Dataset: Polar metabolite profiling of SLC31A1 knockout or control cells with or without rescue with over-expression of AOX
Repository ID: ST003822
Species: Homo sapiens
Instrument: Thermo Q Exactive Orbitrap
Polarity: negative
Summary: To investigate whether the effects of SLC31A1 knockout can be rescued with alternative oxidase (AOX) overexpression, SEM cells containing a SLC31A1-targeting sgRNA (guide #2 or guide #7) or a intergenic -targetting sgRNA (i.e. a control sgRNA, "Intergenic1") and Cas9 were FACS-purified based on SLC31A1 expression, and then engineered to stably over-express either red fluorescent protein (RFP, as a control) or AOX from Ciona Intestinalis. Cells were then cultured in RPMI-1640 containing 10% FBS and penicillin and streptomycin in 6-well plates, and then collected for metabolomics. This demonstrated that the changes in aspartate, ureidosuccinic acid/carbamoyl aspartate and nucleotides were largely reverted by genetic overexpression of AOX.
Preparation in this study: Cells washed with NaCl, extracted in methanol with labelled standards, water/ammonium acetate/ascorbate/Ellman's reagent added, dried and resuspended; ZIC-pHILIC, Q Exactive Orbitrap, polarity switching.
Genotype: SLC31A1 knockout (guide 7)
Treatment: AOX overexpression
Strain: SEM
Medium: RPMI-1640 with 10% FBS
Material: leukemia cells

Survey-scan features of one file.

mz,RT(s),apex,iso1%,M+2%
369.068,507,1.1e5,-,-
238.979,507,1.1e5,-,-
451.023,507,1.0e5,-,-
355.034,507,9.4e4,-,-
489.089,507,8.6e4,-,-
519.102,507,8.5e4,-,-
371.064,507,8.5e4,-,-
573.134,507,7.3e4,-,-
284.268,507,7.1e4,-,-
397.080,507,7.0e4,-,-
497.096,507,6.8e4,-,-
333.046,508,3.2e5,-,-
353.071,509,5.6e5,-,-
123.062,509,3.2e5,-,-
351.056,509,2.5e5,-,-
207.051,509,2.0e5,-,-
108.004,509,1.4e5,-,-
307.031,509,1.1e5,-,-
262.057,509,7.7e4,-,-
258.985,509,7.5e4,-,-
357.068,510,4.8e5,-,-
165.096,510,4.7e5,-,-
145.060,510,3.5e5,-,-
193.036,510,2.4e5,-,-
221.030,510,2.3e5,-,-
122.991,510,2.1e5,-,-
115.040,510,1.7e5,-,-
198.986,510,1.4e5,-,-
165.025,510,1.4e5,-,-
289.057,510,1.1e5,-,-
118.030,510,1.1e5,-,-
317.051,510,9.9e4,-,-
369.046,510,8.9e4,-,-
273.073,510,8.1e4,-,-
397.100,510,7.3e4,-,-
130.051,512,1.3e6,8,-
165.046,512,9.1e5,-,-
154.062,512,4.0e5,-,-
439.091,512,3.9e5,15,-
419.064,512,2.8e5,-,-
381.085,512,2.0e5,-,-
166.015,512,2.0e5,-,-
338.045,512,1.9e5,-,-
165.054,512,1.7e5,-,-
228.000,512,1.6e5,-,-
145.026,512,1.5e5,-,-
183.007,512,1.4e5,-,-
219.071,512,1.1e5,-,-
84.009,512,1.1e5,-,-
380.091,512,9.4e4,-,-
375.057,512,9.2e4,-,-
103.040,512,8.6e4,-,-
268.018,512,8.4e4,-,-
273.061,512,8.2e4,-,-
438.095,512,7.8e4,-,-
303.072,512,7.0e4,-,-
384.050,512,7.0e4,-,-
601.127,512,6.8e4,-,-
267.061,513,7.7e4,-,-
291.072,513,7.8e5,-,-
163.074,513,6.8e5,-,-
144.968,513,3.7e5,-,-
269.014,513,2.3e5,-,-
229.036,513,1.6e5,-,-
163.062,513,1.5e5,-,-
199.171,513,1.3e5,-,-
320.064,513,1.3e5,-,-
401.057,513,1.2e5,-,-
418.069,513,1.2e5,-,-
422.144,513,1.1e5,-,-
144.031,513,1.1e5,-,-
138.986,513,1.0e5,-,-
382.081,513,8.3e4,-,-
439.149,514,5.4e5,31,-
383.047,515,4.8e5,-,-
165.020,515,4.7e5,-,-
349.078,515,1.7e5,-,-
205.036,515,1.5e5,-,-
164.990,515,1.5e5,-,-
112.012,515,1.1e5,-,-
408.060,515,1.0e5,-,-
383.986,515,1.0e5,-,-
380.065,515,9.8e4,-,-
665.124,515,9.3e4,-,-
225.041,515,7.3e4,-,-
379.051,516,2.3e5,-,-
223.046,516,3.4e5,-,-
242.080,516,2.3e5,-,-
116.035,516,1.5e5,-,-
405.029,516,1.1e5,-,-
257.030,516,9.9e4,-,-
129.031,516,9.9e4,-,-
448.123,516,9.5e4,-,-
343.043,516,8.7e4,-,-
381.031,516,8.3e4,-,-
354.997,516,6.9e4,-,-
171.007,518,8.2e5,-,-
461.075,518,5.6e5,-,-
106.996,518,5.0e5,-,-
318.097,518,4.5e5,5,-
664.120,518,3.7e5,-,-
102.020,518,3.6e5,-,-
246.034,518,3.2e5,-,-
256.096,518,2.4e5,-,-
200.998,518,2.4e5,-,-
110.025,518,2.3e5,-,-
193.024,518,2.0e5,-,-
98.025,518,1.7e5,-,-
199.991,518,1.6e5,-,-
197.022,518,1.5e5,-,-
407.064,518,1.4e5,-,-
371.047,518,1.3e5,-,-
100.012,518,1.2e5,-,-
215.020,518,1.1e5,-,-
112.999,518,1.1e5,-,-
381.049,518,1.1e5,-,-
110.991,518,9.7e4,-,-
361.041,518,8.7e4,-,-
371.084,518,8.4e4,-,-
292.074,519,1.8e5,-,-
278.999,519,9.4e4,-,-
71.014,519,1.4e6,-,-
192.024,519,1.1e6,-,-
319.048,519,7.3e5,-,-
364.058,519,5.6e5,-,-
363.038,519,5.3e5,-,-
88.040,519,5.1e5,-,-
363.057,519,4.5e5,-,-
421.062,519,4.1e5,10,-
266.060,519,3.6e5,-,-
219.176,519,3.1e5,-,-
383.065,519,2.9e5,-,-
394.064,519,2.5e5,27,-
95.980,519,2.5e5,-,-
92.048,519,2.3e5,-,-
318.052,519,2.2e5,-,-
137.025,519,2.0e5,-,-
102.028,519,2.0e5,-,-
142.015,519,1.3e5,-,-
389.035,519,1.3e5,-,-
331.050,519,1.2e5,-,-
259.985,519,1.2e5,-,-
111.020,519,1.1e5,-,-
379.032,519,1.1e5,-,-
433.131,519,1.0e5,-,-
399.079,519,9.9e4,-,-
442.092,519,9.8e4,-,-
294.070,519,9.6e4,-,-
445.044,519,8.7e4,-,-
295.886,519,8.2e4,-,-
343.079,519,8.0e4,-,-
362.042,519,7.8e4,-,-
251.078,519,7.7e4,-,-
273.061,519,7.7e4,-,-
425.058,519,7.5e4,-,-
409.009,519,6.8e4,-,-
366.040,519,6.7e4,-,-
348.063,520,1.0e6,-,-
347.044,520,8.1e5,-,-
429.049,520,1.7e5,-,-
411.079,520,1.4e5,-,-
112.988,521,9.3e5,-,-
353.993,521,6.4e5,-,-
218.031,521,6.2e5,-,-
189.004,521,6.2e5,-,-
373.078,521,5.8e5,-,-
449.075,521,4.6e5,11,-
76.970,521,4.5e5,-,-
91.022,521,4.1e5,-,-
263.041,521,3.4e5,4,-
379.070,521,1.5e5,-,-
390.037,521,1.4e5,-,-
382.064,521,1.3e5,-,-
437.081,521,1.3e5,-,-
618.104,521,1.2e5,-,-
488.074,521,1.1e5,-,-
242.176,521,1.1e5,-,-
383.084,521,1.1e5,-,-
479.086,521,1.1e5,-,-
283.067,521,9.3e4,-,-
431.064,521,9.1e4,-,-
619.100,522,2.4e5,22,-
448.079,522,1.1e5,-,-
86.000,522,9.0e5,-,-
432.129,522,4.9e5,-,-
436.082,522,4.9e5,-,-
456.087,522,2.5e5,-,-
523.074,522,2.4e5,-,-
460.079,522,2.2e5,-,-
462.078,522,2.0e5,-,-
263.002,522,1.7e5,-,-
445.080,522,1.4e5,-,-
572.001,522,1.4e5,-,-
609.167,523,7.3e4,-,-
361.048,524,4.6e5,-,-
322.022,524,4.5e5,-,-
321.082,524,3.2e5,-,-
271.004,524,3.0e5,-,-
342.077,524,2.9e5,-,-
557.144,524,2.7e5,-,-
